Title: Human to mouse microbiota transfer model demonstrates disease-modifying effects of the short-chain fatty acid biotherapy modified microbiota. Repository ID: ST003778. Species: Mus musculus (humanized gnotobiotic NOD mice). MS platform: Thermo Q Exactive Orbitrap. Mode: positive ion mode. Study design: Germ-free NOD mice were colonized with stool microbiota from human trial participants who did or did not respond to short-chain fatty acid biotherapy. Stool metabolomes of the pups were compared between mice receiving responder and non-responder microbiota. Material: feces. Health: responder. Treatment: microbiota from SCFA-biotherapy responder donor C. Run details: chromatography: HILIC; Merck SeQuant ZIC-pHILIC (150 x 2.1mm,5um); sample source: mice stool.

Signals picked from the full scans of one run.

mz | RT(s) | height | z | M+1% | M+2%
202.1192 | 1480 | 1.1e6 | - | - | -
97.9915 | 1490 | 4.3e6 | - | - | -
212.0872 | 1511 | 1.2e6 | - | - | -
161.0918 | 1522 | 1.3e6 | - | - | -
212.0873 | 1529 | 1.0e6 | - | - | -
137.0713 | 1553 | 4.2e6 | - | - | -
172.1086 | 1582 | 1.0e6 | - | - | -
212.0873 | 1588 | 1.1e6 | - | - | -
97.9915 | 1593 | 4.3e6 | - | - | -
234.0776 | 1625 | 3.8e6 | - | - | -
317.1727 | 1626 | 3.1e6 | 1 | 19 | -
165.0551 | 1627 | 2.9e6 | 1 | 11 | -
161.0969 | 1627 | 2.3e6 | 1 | 12 | -
183.0658 | 1627 | 2.3e6 | 1 | 10 | -
221.1177 | 1627 | 1.5e6 | 1 | 13 | -
294.2067 | 1627 | 1.4e6 | 1 | 19 | -
312.2173 | 1627 | 1.4e6 | 1 | 22 | -
203.1074 | 1627 | 1.1e6 | 1 | 17 | -
104.0707 | 1627 | 1.1e6 | - | - | -
102.0915 | 1628 | 2.2e6 | 1 | 6 | -
277.1803 | 1628 | 1.4e6 | 1 | 18 | -
296.2225 | 1628 | 1.3e6 | 1 | 20 | -
196.9550 | 1629 | 2.0e6 | - | - | -
274.9323 | 1630 | 1.2e6 | - | - | -
171.1133 | 1631 | 2.7e6 | 1 | 8 | -
349.2651 | 1638 | 1.3e6 | 2 | 64 | -
194.1182 | 1641 | 2.1e6 | - | - | -
271.0606 | 1642 | 1.0e6 | - | - | -
462.3509 | 1642 | 1.0e6 | 2 | 84 | -
340.1926 | 1645 | 1.4e6 | - | - | -
238.1445 | 1645 | 1.4e6 | - | - | -
199.1698 | 1645 | 1.2e6 | - | - | -
212.1649 | 1645 | 9.6e5 | - | - | -
144.1386 | 1646 | 3.6e6 | - | - | -
177.0551 | 1646 | 3.3e6 | 1 | 13 | -
360.1813 | 1646 | 2.6e6 | 1 | 24 | -
313.1759 | 1646 | 1.0e6 | - | - | -
338.3418 | 1646 | 1.0e6 | - | - | -
192.1388 | 1647 | 1.9e6 | - | - | -
149.0236 | 1648 | 4.8e6 | 1 | 9 | -
278.2133 | 1648 | 3.4e6 | - | - | -
340.2166 | 1648 | 3.0e6 | 2 | 40 | -
114.0915 | 1648 | 2.2e6 | - | - | -
453.2782 | 1648 | 1.9e6 | - | - | -
393.3122 | 1648 | 1.6e6 | - | - | -
272.2588 | 1648 | 1.3e6 | - | - | -
155.1182 | 1648 | 1.3e6 | - | - | -
254.1753 | 1648 | 1.2e6 | - | - | -
100.0758 | 1648 | 1.0e6 | - | - | -
182.1181 | 1648 | 9.3e5 | - | - | -
279.1593 | 1649 | 3.9e6 | 1 | 19 | -
209.1653 | 1649 | 1.8e6 | - | - | -
238.1807 | 1649 | 1.5e6 | - | - | -
456.3524 | 1649 | 1.5e6 | - | - | -
253.1917 | 1649 | 1.5e6 | - | - | -
304.2485 | 1649 | 1.4e6 | - | - | -
208.1702 | 1649 | 1.0e6 | - | - | -
365.2072 | 1649 | 1.0e6 | - | - | -
197.1291 | 1649 | 9.7e5 | - | - | -
295.2382 | 1649 | 9.7e5 | - | - | -
227.1524 | 1649 | 9.6e5 | - | - | -
497.3383 | 1650 | 4.3e6 | 1 | 35 | -
223.0970 | 1650 | 3.6e6 | - | - | -
475.3256 | 1650 | 2.7e6 | 1 | 40 | -
217.1077 | 1650 | 2.2e6 | - | - | -
316.1891 | 1650 | 1.5e6 | - | - | -
343.2944 | 1650 | 1.3e6 | - | - | -
275.1756 | 1650 | 1.2e6 | - | - | -
243.2070 | 1650 | 1.1e6 | - | - | -
234.1339 | 1650 | 1.1e6 | - | - | -
228.1961 | 1651 | 4.6e6 | 1 | 13 | -
383.2176 | 1651 | 3.3e6 | - | - | -
227.6775 | 1651 | 2.8e6 | - | - | -
343.1542 | 1651 | 2.4e6 | 1 | 24 | -
220.1335 | 1651 | 2.2e6 | - | - | -
172.1701 | 1651 | 2.2e6 | - | - | -
702.4968 | 1651 | 1.3e6 | - | - | -
164.0792 | 1651 | 1.3e6 | - | - | -
210.1858 | 1651 | 9.8e5 | - | - | -
222.1493 | 1652 | 3.2e6 | 1 | 20 | -
172.1336 | 1652 | 2.8e6 | - | - | -
207.1595 | 1652 | 1.6e6 | - | - | -
85.0640 | 1652 | 1.4e6 | - | - | -
256.1546 | 1652 | 1.3e6 | - | - | -
405.1995 | 1652 | 1.1e6 | - | - | -
119.0817 | 1652 | 1.0e6 | - | - | -
452.3226 | 1653 | 2.2e6 | - | - | -
234.1856 | 1653 | 1.6e6 | - | - | -
171.1496 | 1653 | 1.2e6 | - | - | -
340.3031 | 1654 | 2.6e6 | 2 | 50 | -
215.1758 | 1654 | 9.8e5 | - | - | -
701.4946 | 1655 | 3.7e6 | - | - | -
340.2264 | 1655 | 2.6e6 | - | - | -
698.5445 | 1655 | 1.4e6 | - | - | -
228.2325 | 1655 | 1.6e6 | - | - | -
225.1965 | 1658 | 3.0e6 | 1 | 14 | -
123.0555 | 1658 | 1.3e6 | - | - | -
340.3159 | 1658 | 1.0e6 | - | - | -
180.1025 | 1659 | 1.4e6 | - | - | -
150.1128 | 1663 | 1.0e6 | - | - | -
198.0048 | 1671 | 1.4e6 | - | - | -
340.1806 | 1688 | 1.3e6 | - | - | -
331.2543 | 1691 | 2.8e6 | - | - | -
342.2660 | 1691 | 1.0e6 | - | - | -
351.7519 | 1692 | 2.0e6 | 2 | 32 | -
340.2942 | 1693 | 1.6e6 | - | - | -
277.2299 | 1694 | 2.1e6 | - | - | -
340.1916 | 1694 | 1.4e6 | 2 | 36 | -
343.3071 | 1695 | 1.3e6 | - | - | -
85.0640 | 1695 | 1.2e6 | - | - | -
340.3394 | 1695 | 9.8e5 | - | - | -
331.7556 | 1696 | 1.5e6 | - | - | -
340.2041 | 1697 | 1.4e6 | - | - | -
340.8050 | 1697 | 1.0e6 | - | - | -
340.3269 | 1698 | 9.3e5 | - | - | -
112.0871 | 1700 | 1.6e6 | - | - | -
340.3158 | 1701 | 1.1e6 | - | - | -
497.3382 | 1705 | 1.2e6 | 1 | 31 | -
151.0329 | 1757 | 1.5e6 | 1 | 9 | 6
